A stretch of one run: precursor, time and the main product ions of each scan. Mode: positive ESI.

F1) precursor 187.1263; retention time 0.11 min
mass/charge,rel. int.
67.053,490
88.021,980
145.096,2009
145.099,2009
145.919,1520
169.963,980
172.124,490
187.125,10000
187.129,5000

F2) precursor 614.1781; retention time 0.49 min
mass/charge,rel. int.
227.240,1220
597.466,2439
614.176,4878
614.183,10000

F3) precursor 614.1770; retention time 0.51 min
mass/charge,rel. int.
507.989,3498
569.891,3498
597.452,6997
614.172,8496
614.179,10000

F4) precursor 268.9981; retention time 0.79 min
mass/charge,rel. int.
104.989,2147
104.993,1937
104.997,1494
143.154,442
186.988,4990
186.994,10000
186.998,5620
187.003,2421
187.034,421
269.000,7852

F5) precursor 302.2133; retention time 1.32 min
mass/charge,rel. int.
165.163,1744
189.160,1744
189.164,2595
207.173,1320
285.182,3022
285.187,3022
285.194,2595
285.220,851
302.210,5659
302.215,10000

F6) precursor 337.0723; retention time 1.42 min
mass/charge,rel. int.
59.061,10000
59.070,4555
279.091,1786
337.072,7322

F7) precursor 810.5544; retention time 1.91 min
mass/charge,rel. int.
459.024,486
614.810,486
644.884,486
654.337,486
663.174,486
686.817,486
688.814,486
695.595,486
718.394,486
726.883,486
744.757,486
748.727,486
748.835,486
749.040,486
749.906,486
810.549,8008
810.565,10000

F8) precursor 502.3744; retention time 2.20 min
mass/charge,rel. int.
361.272,1520
485.335,2009
485.357,2009
485.363,2009
502.368,10000
502.378,7500

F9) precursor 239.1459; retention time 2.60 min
mass/charge,rel. int.
84.080,429
89.057,665
133.083,665
151.093,215
151.114,215
155.046,429
155.090,429
177.109,429
180.973,429
197.087,429
197.120,429
197.132,665
239.142,10000
239.147,7124

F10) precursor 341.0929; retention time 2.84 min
mass/charge,rel. int.
59.061,266
296.988,824
341.093,10000

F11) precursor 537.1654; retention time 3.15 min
mass/charge,rel. int.
281.046,833
282.049,2125
487.336,833
504.102,833
504.112,1707
520.124,1291
520.143,2125
520.285,417
520.320,417
535.496,833
537.162,10000
537.168,9079

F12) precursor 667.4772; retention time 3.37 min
mass/charge,rel. int.
59.061,467
547.023,467
562.109,467
563.168,467
564.017,467
580.262,467
667.474,4766
667.481,10000

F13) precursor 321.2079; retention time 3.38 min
mass/charge,rel. int.
149.025,699
159.070,699
237.129,699
238.120,699
238.151,699
240.989,699
244.154,699
258.953,699
261.088,699
262.000,699
321.211,10000

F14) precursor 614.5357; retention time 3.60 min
mass/charge,rel. int.
281.245,3481
281.250,4018
317.255,4507
317.268,10000
317.280,4507
597.487,2500
597.504,3481
597.515,2990
614.530,5000
614.537,6027

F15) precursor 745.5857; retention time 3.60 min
mass/charge,rel. int.
612.909,424
619.872,424
683.939,424
685.155,424
701.191,424
714.695,424
728.372,424
728.563,847
745.582,7837
745.590,10000

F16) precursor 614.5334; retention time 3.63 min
mass/charge,rel. int.
281.240,2343
281.247,3201
299.247,1743
317.257,5312
317.267,7056
317.272,10000
597.507,2629
597.514,2343
614.529,4373
614.539,5259

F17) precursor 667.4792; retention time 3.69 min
mass/charge,rel. int.
59.060,490
659.464,980
665.384,980
667.470,7012
667.485,10000

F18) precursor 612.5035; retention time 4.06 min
mass/charge,rel. int.
297.250,423
297.286,423
315.245,867
315.265,656
357.064,423
402.990,423
595.472,867
595.489,656
612.496,6260
612.503,10000
612.510,5791

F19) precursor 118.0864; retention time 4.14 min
mass/charge,rel. int.
58.068,1020
59.074,771
59.079,771
72.086,771
86.094,1020
86.098,1268
86.100,1020
86.103,1020
101.120,771
118.083,9976
118.088,10000

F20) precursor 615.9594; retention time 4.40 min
mass/charge,rel. int.
607.434,773
607.448,773
614.047,378
615.957,8794
615.964,10000

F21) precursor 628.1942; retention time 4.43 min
mass/charge,rel. int.
223.063,2228
223.067,1685
241.072,1685
355.071,2228
371.089,2228
371.097,6089
371.105,7773
445.105,1685
445.123,2228
593.149,1685
628.193,10000
628.200,10000

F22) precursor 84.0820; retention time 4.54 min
mass/charge,rel. int.
84.046,535
84.065,1658
84.077,7222
84.081,10000
84.085,7222
84.089,2781

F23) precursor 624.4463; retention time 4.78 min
mass/charge,rel. int.
165.085,917
221.080,917
431.371,1880
431.379,2338
431.394,4218
566.408,917
607.408,1421
607.429,1421
624.442,10000
624.449,9077

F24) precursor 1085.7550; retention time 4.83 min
mass/charge,rel. int.
654.925,690
827.250,690
831.278,690
934.320,690
943.489,690
961.862,690
982.044,690
987.005,690
994.138,690
994.418,690
994.485,690
994.757,690
1023.748,690
1023.956,690
1024.042,690
1085.752,10000
1085.766,9934

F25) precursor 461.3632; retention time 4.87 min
mass/charge,rel. int.
208.148,980
318.202,980
452.836,1520
452.842,2991
452.848,3481
452.857,4019
453.353,980
461.360,6030
461.369,10000

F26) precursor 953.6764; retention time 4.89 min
mass/charge,rel. int.
953.471,870
953.563,1348
953.580,1782
953.615,2695
953.637,3608
953.650,8174
953.659,5869
953.672,10000
953.681,4043
953.689,4087
953.702,3130
953.724,1782
953.842,435
954.012,435

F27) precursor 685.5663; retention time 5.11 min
mass/charge,rel. int.
296.178,397
685.565,10000
685.576,9961

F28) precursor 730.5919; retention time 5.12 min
mass/charge,rel. int.
470.911,538
642.937,1075
670.822,538
678.492,538
684.549,538
686.383,538
686.765,538
686.854,538
686.891,538
730.589,9409
730.601,10000

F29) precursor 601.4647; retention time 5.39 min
mass/charge,rel. int.
135.056,538
593.418,1076
601.472,10000

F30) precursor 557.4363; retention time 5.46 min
mass/charge,rel. int.
175.101,422
431.905,422
441.367,422
495.747,422
549.383,844
557.430,10000
557.443,4768

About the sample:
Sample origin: Homo sapiens
Preparation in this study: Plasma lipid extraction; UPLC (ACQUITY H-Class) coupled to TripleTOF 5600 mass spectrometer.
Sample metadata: clinical group: cervical intraepithelial neoplasia grade 1; material: plasma
Study: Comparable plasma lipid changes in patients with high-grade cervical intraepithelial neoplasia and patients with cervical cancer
